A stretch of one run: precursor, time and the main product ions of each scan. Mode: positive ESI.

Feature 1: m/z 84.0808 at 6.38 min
84.016 <31>  84.044 <1000>  84.056 <143>  84.081 <578>

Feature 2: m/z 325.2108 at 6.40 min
95.086 <18>  97.065 <16>  97.101 <20>  115.134 <21>  133.065 <19>  172.143 <21>  256.166 <16>  301.298 <22>  325.211 <1000>

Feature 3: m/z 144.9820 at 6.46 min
100.112 <186>  103.956 <111>  121.966 <1000>  144.982 <75>

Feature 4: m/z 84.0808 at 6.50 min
84.044 <1000>  84.056 <246>  84.081 <673>

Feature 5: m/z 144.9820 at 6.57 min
100.112 <257>  103.956 <110>  121.966 <1000>  144.982 <79>

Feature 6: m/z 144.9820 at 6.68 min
100.112 <191>  103.956 <126>  121.966 <1000>  144.982 <85>

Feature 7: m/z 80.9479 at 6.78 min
79.054 <121>  79.091 <50>  80.948 <1000>

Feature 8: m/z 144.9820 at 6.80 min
100.112 <178>  103.956 <116>  121.966 <1000>  144.982 <75>

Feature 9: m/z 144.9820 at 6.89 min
100.112 <203>  103.955 <107>  121.966 <1000>  144.982 <78>

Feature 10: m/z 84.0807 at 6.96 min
84.044 <527>  84.056 <355>  84.064 <160>  84.081 <1000>

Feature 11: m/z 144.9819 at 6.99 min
100.112 <235>  103.956 <115>  121.966 <1000>  144.982 <77>

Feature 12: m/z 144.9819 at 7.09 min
100.112 <194>  103.955 <116>  121.966 <1000>  144.982 <76>

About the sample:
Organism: Homo sapiens
Instrument: Q Exactive
Preparation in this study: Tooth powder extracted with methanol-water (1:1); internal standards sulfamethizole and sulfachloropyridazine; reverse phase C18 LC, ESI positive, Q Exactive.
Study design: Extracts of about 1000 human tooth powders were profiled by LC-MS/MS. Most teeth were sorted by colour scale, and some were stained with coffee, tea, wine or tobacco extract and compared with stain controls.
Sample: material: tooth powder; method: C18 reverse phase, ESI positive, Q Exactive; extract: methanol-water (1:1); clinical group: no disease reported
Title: phase2 1000 teeth
